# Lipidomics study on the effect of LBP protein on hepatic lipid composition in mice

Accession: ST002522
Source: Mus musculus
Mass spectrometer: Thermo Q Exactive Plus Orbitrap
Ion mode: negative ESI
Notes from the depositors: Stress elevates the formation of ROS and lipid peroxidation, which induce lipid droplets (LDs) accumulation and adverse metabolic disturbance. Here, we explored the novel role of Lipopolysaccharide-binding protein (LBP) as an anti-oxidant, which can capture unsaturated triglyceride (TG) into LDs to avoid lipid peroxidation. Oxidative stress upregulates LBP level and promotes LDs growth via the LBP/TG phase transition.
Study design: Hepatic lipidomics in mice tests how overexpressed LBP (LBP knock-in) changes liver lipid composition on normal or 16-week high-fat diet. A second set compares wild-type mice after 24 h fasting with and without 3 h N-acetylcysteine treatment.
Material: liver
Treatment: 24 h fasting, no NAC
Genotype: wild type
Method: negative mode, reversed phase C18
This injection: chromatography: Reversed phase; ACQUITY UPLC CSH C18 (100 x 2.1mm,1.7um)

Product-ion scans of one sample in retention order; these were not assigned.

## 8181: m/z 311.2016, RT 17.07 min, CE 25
vs 50-100%: m/z 75.0075
s 15-50%: m/z 255.2324 269.2116
m 4-15%: m/z 192.2440 267.2008 301.2040 301.2373

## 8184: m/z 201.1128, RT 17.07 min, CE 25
vs 50-100%: m/z 201.1127
s 15-50%: m/z 139.1118 158.8921 183.1022
m 4-15%: m/z 97.0284 139.0757 157.0860 159.8929
w 0-4%: m/z 80.9117 112.9385 124.1321 156.8941 183.0652

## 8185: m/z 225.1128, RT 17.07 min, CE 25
vs 50-100%: m/z 225.1135
s 15-50%: m/z 148.8998 163.8872 164.8950 181.1228 181.1601 192.8898 207.1018
m 4-15%: m/z 110.9431 137.0975 163.1122 168.0536 181.0867

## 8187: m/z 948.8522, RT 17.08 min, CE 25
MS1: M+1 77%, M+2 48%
vs 50-100%: m/z 301.2366
s 15-50%: m/z 160.9761 195.8040 237.9798 255.2327 525.9802 568.7579 782.1657

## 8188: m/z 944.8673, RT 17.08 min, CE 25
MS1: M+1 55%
vs 50-100%: m/z 281.2482 301.1987 301.2430
s 15-50%: m/z 90.0995 144.8947 260.8323 644.6534 881.2127

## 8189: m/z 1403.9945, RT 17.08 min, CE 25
vs 50-100%: m/z 152.9948 255.2321
s 15-50%: m/z 135.1278 197.2282 281.2486 391.2267 409.2318 535.3819 673.4848 1051.0138 1404.0028

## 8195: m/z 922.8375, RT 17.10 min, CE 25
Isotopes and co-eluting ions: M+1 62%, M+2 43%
vs 50-100%: m/z 301.2139
s 15-50%: m/z 150.0454 163.8069 179.1963 229.1915 478.2213

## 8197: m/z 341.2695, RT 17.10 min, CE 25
vs 50-100%: m/z 75.0076 297.2434
s 15-50%: m/z 79.9000 98.9723 110.9364 212.8142 239.0414 281.0873 283.2643 301.2094 341.2728
m 4-15%: m/z 97.0599

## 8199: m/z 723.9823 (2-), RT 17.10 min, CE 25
vs 50-100%: m/z 279.2328
m 4-15%: m/z 79.0217 144.8985 152.9944 280.2367 281.2501 283.2639 290.5974 301.2028 301.2427 334.3109 415.2265 887.3636 1126.6115

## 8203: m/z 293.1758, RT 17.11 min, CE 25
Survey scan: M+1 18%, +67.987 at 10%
vs 50-100%: m/z 221.1541 236.1049 293.1775
s 15-50%: m/z 193.1592 220.1463 249.1865
m 4-15%: m/z 208.0647

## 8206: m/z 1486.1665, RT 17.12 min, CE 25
vs 50-100%: m/z 78.9579 301.2090 719.0547
s 15-50%: m/z 271.9931 293.9314 331.3105 867.0165 1325.1046

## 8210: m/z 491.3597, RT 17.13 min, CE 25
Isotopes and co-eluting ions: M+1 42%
vs 50-100%: m/z 227.2778 227.3004 301.2163
s 15-50%: m/z 78.0547 78.6434 114.6683 122.2830 149.7345

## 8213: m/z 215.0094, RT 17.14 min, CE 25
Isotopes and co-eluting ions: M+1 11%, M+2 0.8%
vs 50-100%: m/z 215.0093
w 0-4%: m/z 214.9707 215.0485 215.0583 215.1281

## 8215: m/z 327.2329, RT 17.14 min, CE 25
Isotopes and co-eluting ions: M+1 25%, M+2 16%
vs 50-100%: m/z 283.2429
s 15-50%: m/z 75.0077 110.9411 168.9234 180.1060 274.9792 301.2357

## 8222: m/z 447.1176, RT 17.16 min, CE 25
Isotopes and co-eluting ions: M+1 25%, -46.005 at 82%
vs 50-100%: m/z 77.6560 113.1598 161.7488 267.3936 401.1104

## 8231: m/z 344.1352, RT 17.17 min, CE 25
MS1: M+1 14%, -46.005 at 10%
vs 50-100%: m/z 301.2150
s 15-50%: m/z 76.9712 109.2324 164.7908 319.4144

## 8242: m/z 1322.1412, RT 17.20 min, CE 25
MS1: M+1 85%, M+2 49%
vs 50-100%: m/z 105.5624 188.5683 236.8864

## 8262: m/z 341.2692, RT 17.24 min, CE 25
vs 50-100%: m/z 75.0075 281.0883 297.2451
s 15-50%: m/z 89.0237 97.0810 222.8398 239.0419 283.2641 301.2130 307.7552 311.7743 313.8485 341.2724

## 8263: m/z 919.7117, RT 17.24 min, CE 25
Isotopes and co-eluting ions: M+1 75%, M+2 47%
vs 50-100%: m/z 741.6094
s 15-50%: m/z 301.2169 873.7133
m 4-15%: m/z 149.0895 425.5051 430.0454 881.3782

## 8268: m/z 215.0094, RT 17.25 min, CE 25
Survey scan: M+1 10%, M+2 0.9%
vs 50-100%: m/z 215.0093
w 0-4%: m/z 214.7820 214.9609 214.9704 215.0484 215.0584 215.1275

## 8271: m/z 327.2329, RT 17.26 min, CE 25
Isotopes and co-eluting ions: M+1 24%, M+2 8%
vs 50-100%: m/z 75.0073 283.2458 301.2198
s 15-50%: m/z 84.9951 325.2216

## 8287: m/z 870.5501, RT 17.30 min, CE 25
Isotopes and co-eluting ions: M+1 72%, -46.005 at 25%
vs 50-100%: m/z 112.9845
s 15-50%: m/z 110.0642 198.8860 228.7779 251.1541 294.8694 301.2075 301.2407 514.2359

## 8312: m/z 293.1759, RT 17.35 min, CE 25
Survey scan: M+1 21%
vs 50-100%: m/z 221.1541 236.1050 293.1775
s 15-50%: m/z 193.1590
m 4-15%: m/z 208.0643 220.1461 249.1859

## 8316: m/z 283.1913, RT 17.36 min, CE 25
vs 50-100%: m/z 283.1952
s 15-50%: m/z 265.1808
m 4-15%: m/z 221.1904 239.2023

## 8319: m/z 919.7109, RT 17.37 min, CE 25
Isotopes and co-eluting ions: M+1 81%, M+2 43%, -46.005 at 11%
vs 50-100%: m/z 741.6079
s 15-50%: m/z 873.7083
m 4-15%: m/z 86.9471 112.9844 529.7578 610.9145

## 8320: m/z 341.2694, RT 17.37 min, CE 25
vs 50-100%: m/z 75.0075 239.0405 297.2419
s 15-50%: m/z 106.9142 115.9196 281.0889 283.2639 301.2238

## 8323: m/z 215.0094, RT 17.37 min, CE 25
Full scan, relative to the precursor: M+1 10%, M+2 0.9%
vs 50-100%: m/z 215.0092
w 0-4%: m/z 182.8591

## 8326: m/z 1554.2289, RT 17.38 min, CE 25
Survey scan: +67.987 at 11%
vs 50-100%: m/z 78.9580
s 15-50%: m/z 86.9071 177.1288 204.0992 228.9282 301.2253 536.5905 1393.1819 1501.2333

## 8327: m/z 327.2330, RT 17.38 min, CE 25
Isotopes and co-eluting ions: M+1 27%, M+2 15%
vs 50-100%: m/z 283.2424
s 15-50%: m/z 75.0076 234.2290 301.2321

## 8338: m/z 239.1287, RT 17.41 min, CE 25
vs 50-100%: m/z 102.9558 195.1380 239.1281
s 15-50%: m/z 195.1036 228.8244
m 4-15%: m/z 223.0298

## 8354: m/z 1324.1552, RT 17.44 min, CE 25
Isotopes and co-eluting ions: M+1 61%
vs 50-100%: m/z 78.6755 85.5602 93.5507 97.4438 151.2503 322.3644

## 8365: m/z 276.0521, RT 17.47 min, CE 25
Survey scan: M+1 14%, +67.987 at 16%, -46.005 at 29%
vs 50-100%: m/z 208.0639
m 4-15%: m/z 104.9000 104.9874 250.7963 276.0532

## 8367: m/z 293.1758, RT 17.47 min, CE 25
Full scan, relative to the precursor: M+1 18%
vs 50-100%: m/z 221.1543 236.1050 293.1776
s 15-50%: m/z 193.1593 220.1464
m 4-15%: m/z 208.0651 249.1849

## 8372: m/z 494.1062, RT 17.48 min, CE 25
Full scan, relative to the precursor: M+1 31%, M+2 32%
vs 50-100%: m/z 458.1287 494.1070
s 15-50%: m/z 221.9010 222.8496 301.2299 456.1303
m 4-15%: m/z 75.0057 90.8844 272.1190 357.8800 407.2746

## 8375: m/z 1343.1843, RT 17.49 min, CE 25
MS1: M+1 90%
vs 50-100%: m/z 301.2189 1343.1826
s 15-50%: m/z 155.8509 377.0831

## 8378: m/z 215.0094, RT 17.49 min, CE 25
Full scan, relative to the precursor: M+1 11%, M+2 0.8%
vs 50-100%: m/z 215.0092
w 0-4%: m/z 182.8587

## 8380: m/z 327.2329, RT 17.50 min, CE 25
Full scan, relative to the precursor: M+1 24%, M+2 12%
vs 50-100%: m/z 283.2430
s 15-50%: m/z 75.0076 168.0532 301.2234

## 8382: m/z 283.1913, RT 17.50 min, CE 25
vs 50-100%: m/z 239.2006 265.1808
s 15-50%: m/z 197.2321

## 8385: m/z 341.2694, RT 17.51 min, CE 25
vs 50-100%: m/z 75.0075 281.0883 297.2432
s 15-50%: m/z 115.9197 144.9117 222.8403 239.0407 283.2643 299.0983 301.2084 341.2689

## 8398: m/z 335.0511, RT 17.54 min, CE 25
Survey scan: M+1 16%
vs 50-100%: m/z 265.0484 335.0531
s 15-50%: m/z 244.8236
m 4-15%: m/z 301.2198

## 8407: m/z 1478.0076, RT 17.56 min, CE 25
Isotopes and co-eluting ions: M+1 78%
vs 50-100%: m/z 279.2334
s 15-50%: m/z 78.9581 152.9947 307.2654 415.2266 483.5390 624.8900 1472.1564

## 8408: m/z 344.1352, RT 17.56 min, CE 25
vs 50-100%: m/z 301.2133
s 15-50%: m/z 86.9611 208.0641 280.8362

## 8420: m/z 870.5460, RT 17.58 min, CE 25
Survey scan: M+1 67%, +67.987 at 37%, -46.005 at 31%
vs 50-100%: m/z 112.9844
s 15-50%: m/z 155.8275 403.8960 558.5916

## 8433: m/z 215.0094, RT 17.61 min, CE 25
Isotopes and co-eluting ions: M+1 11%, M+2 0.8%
vs 50-100%: m/z 215.0092
w 0-4%: m/z 182.8589

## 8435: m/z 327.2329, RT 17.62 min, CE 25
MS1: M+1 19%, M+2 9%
vs 50-100%: m/z 283.2436
s 15-50%: m/z 75.0079 116.9041 176.8410 229.1982

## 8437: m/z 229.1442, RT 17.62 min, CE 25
vs 50-100%: m/z 229.1436
s 15-50%: m/z 92.9268 211.1334
m 4-15%: m/z 75.0078 102.9563 104.0161 110.9372 143.0186 167.1072 181.2190 214.0894

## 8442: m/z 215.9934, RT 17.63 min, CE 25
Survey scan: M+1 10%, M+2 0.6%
vs 50-100%: m/z 215.9935
w 0-4%: m/z 125.8726 144.0083 157.8628

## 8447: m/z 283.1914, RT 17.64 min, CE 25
vs 50-100%: m/z 240.8738 265.1803
s 15-50%: m/z 91.1036 183.9515 211.2052 239.2010

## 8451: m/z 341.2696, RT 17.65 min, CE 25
vs 50-100%: m/z 75.0078 297.2438 301.2234
s 15-50%: m/z 110.9401 222.8390 239.0409 275.3014 281.0888 283.2637 341.2703

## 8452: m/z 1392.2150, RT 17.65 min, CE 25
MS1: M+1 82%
vs 50-100%: m/z 110.9404 195.9765 276.8869 301.2133 362.1753 877.8495 971.7540 1144.8160

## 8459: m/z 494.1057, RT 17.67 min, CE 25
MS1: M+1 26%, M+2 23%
vs 50-100%: m/z 456.1328 458.1294 494.1066
s 15-50%: m/z 222.8498
m 4-15%: m/z 78.0052 96.1256 106.0495 208.0510 220.8542 423.9834

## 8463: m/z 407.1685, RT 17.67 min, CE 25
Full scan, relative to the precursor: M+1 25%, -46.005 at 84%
vs 50-100%: m/z 112.9844 301.2246
s 15-50%: m/z 116.8454 159.9041 169.0024 339.1986

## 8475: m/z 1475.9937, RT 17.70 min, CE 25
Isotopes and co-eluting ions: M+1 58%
vs 50-100%: m/z 279.2324 1475.9949
s 15-50%: m/z 168.0466 245.8949 415.2281 582.8494 680.5120 695.4597

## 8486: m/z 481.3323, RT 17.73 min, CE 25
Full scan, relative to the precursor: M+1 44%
vs 50-100%: m/z 409.3112 481.3282
s 15-50%: m/z 301.2116 402.2662

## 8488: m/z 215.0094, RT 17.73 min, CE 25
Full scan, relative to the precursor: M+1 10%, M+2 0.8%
vs 50-100%: m/z 215.0093
w 0-4%: m/z 182.8593

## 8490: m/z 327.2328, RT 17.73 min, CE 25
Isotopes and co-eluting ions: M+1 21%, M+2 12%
vs 50-100%: m/z 283.2424 301.2203
s 15-50%: m/z 75.0070 76.0420 147.0629 155.0868

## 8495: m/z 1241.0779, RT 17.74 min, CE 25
vs 50-100%: m/z 301.2352
s 15-50%: m/z 91.0242 96.1235 110.9495 111.0427 402.3766 929.3991

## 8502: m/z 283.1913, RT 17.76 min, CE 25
vs 50-100%: m/z 221.1912 239.1986 240.8694 265.1817

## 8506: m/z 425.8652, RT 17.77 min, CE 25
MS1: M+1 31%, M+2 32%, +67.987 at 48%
vs 50-100%: m/z 185.0180 216.9058 221.9037 239.8435 239.8724 263.0375 301.2048 301.2367 360.0437
s 15-50%: m/z 231.9304

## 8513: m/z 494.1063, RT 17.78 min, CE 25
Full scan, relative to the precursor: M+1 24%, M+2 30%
vs 50-100%: m/z 458.1298 494.1052
s 15-50%: m/z 222.8499 301.2104 456.1316
m 4-15%: m/z 135.0946 165.2044 220.8516 292.2133 409.0705 453.8266 485.0060

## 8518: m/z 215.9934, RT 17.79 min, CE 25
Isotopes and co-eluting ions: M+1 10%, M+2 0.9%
vs 50-100%: m/z 215.9928
w 0-4%: m/z 144.0081 157.8619

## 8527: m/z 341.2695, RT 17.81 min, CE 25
vs 50-100%: m/z 75.0075 239.0413 281.0872 297.2445
s 15-50%: m/z 115.9200 167.0149 196.9932 222.8401 226.1842 227.8901 257.9641 283.2658 301.2115 341.2707

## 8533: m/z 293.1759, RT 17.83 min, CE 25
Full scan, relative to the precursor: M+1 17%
vs 50-100%: m/z 221.1542 236.1051 293.1775
s 15-50%: m/z 193.1593 220.1464
m 4-15%: m/z 208.0636 249.1862

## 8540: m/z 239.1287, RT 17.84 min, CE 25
vs 50-100%: m/z 102.9557 195.1380
s 15-50%: m/z 112.9842 151.1122 195.1013 206.9422 227.8291 239.1289
m 4-15%: m/z 99.0080 130.1447 186.0656 194.8734 195.1757 197.2235

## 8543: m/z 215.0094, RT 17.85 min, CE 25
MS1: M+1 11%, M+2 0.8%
vs 50-100%: m/z 215.0092
w 0-4%: m/z 182.8593

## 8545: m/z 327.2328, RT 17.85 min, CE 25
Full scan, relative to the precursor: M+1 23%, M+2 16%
vs 50-100%: m/z 75.0074 283.2415 301.2153
s 15-50%: m/z 116.8785 156.0604 168.0738 188.9126 269.2116

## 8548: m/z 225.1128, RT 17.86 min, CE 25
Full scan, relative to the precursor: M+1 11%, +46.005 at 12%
vs 50-100%: m/z 225.1128
s 15-50%: m/z 99.9249 163.8871 164.8950 178.8340 180.9461 181.0870 181.1229 192.8899 207.1023
m 4-15%: m/z 109.0650 148.8992 180.1396 181.1584

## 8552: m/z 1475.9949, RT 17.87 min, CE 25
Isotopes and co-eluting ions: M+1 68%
vs 50-100%: m/z 279.2326 1475.9769
s 15-50%: m/z 78.9579 152.9950 415.2241 446.3055 540.5337 780.8258 865.9620 948.0123 1416.8232

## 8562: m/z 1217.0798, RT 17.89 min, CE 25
vs 50-100%: m/z 301.2195
s 15-50%: m/z 93.9402 110.9426 455.9315

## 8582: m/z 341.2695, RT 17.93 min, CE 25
vs 50-100%: m/z 75.0076 297.2426 301.2130
s 15-50%: m/z 115.9204 158.9746 168.0504 222.8394 239.0418 281.0898 283.2635 341.2712
m 4-15%: m/z 157.9285

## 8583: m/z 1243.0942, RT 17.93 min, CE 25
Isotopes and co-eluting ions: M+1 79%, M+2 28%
vs 50-100%: m/z 279.2330 301.2009 301.2381 516.9507

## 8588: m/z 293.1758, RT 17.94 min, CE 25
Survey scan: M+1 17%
vs 50-100%: m/z 221.1542 236.1049 293.1778
s 15-50%: m/z 193.1591 220.1467
m 4-15%: m/z 208.0641 249.1857

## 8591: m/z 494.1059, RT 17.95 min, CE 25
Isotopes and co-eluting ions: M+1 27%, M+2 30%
vs 50-100%: m/z 458.1292 494.1060
s 15-50%: m/z 222.8493 456.1326
m 4-15%: m/z 91.8937 220.8532 301.2075 301.2404

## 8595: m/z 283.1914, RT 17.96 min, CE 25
vs 50-100%: m/z 240.8704 265.1802
s 15-50%: m/z 110.9469 121.0286 221.1909 239.2007 263.7594 265.1461

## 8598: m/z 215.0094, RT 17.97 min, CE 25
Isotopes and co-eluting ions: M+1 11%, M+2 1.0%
vs 50-100%: m/z 215.0092
w 0-4%: m/z 182.8582

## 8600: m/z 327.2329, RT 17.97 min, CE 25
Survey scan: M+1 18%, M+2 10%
vs 50-100%: m/z 283.2428
s 15-50%: m/z 75.0076 87.3380 128.4706 151.5445 270.6644

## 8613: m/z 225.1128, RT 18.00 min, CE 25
vs 50-100%: m/z 225.1125
s 15-50%: m/z 164.8943 178.8332 181.1226 192.8900 207.1017
m 4-15%: m/z 115.0391 126.1113 137.0961 144.9789 181.0860 181.1591

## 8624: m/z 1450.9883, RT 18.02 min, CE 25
vs 50-100%: m/z 279.2324 415.2238
s 15-50%: m/z 78.9578 152.9949 280.2368 281.2468 301.2015 301.2391 696.4612 697.4755
m 4-15%: m/z 110.9511 164.9606 168.0684 214.9580

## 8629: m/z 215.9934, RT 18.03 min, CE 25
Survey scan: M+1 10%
vs 50-100%: m/z 215.9931
w 0-4%: m/z 125.8723 144.0084 157.8618

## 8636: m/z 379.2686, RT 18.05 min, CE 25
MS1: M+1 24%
vs 50-100%: m/z 165.9707 174.9551 214.1754 233.8266 297.7173

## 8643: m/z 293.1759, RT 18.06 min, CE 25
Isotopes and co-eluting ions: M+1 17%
vs 50-100%: m/z 221.1542 236.1050 293.1777
s 15-50%: m/z 193.1591 220.1462
m 4-15%: m/z 208.0644 249.1859

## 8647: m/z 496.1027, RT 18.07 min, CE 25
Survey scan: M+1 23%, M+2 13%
vs 50-100%: m/z 301.2301 458.1306 460.1282 496.1063
s 15-50%: m/z 168.0618 222.8498
m 4-15%: m/z 82.0052 110.9447 280.8564

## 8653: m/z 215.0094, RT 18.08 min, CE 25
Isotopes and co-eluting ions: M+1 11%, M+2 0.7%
vs 50-100%: m/z 215.0093
w 0-4%: m/z 182.8592

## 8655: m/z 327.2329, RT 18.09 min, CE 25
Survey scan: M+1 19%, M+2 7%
vs 50-100%: m/z 283.2432 301.2137
s 15-50%: m/z 75.0077 129.0478 235.8815 259.9450

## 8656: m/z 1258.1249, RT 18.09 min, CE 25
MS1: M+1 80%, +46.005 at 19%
vs 50-100%: m/z 1258.1233
m 4-15%: m/z 93.0803 301.2262
w 0-4%: m/z 131.1256

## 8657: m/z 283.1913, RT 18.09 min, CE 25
vs 50-100%: m/z 221.1917 265.1811

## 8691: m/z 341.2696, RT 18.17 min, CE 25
vs 50-100%: m/z 75.0076 297.2434
s 15-50%: m/z 115.9198 239.0411 281.0883 283.2635 341.2704
m 4-15%: m/z 147.9025 167.1577 231.2575 245.9939

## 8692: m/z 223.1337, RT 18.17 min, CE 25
vs 50-100%: m/z 162.8927 223.1331
s 15-50%: m/z 146.8979 161.8849 176.8368 179.0705 179.1075 181.1231 190.8881
m 4-15%: m/z 121.8761 144.9189 164.8361

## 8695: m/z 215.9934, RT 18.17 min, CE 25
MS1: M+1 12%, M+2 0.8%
vs 50-100%: m/z 215.9931
w 0-4%: m/z 125.8724 144.0080 157.8623

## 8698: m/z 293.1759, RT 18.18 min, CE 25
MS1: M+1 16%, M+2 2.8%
vs 50-100%: m/z 221.1541 236.1049 293.1780
s 15-50%: m/z 220.1463
m 4-15%: m/z 193.1591 208.0639 249.1856

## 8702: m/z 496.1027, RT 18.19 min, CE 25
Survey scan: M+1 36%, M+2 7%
vs 50-100%: m/z 458.1321 460.1274 496.1041
s 15-50%: m/z 222.8496 224.8464 301.2050
m 4-15%: m/z 248.8771 421.4039 435.4885
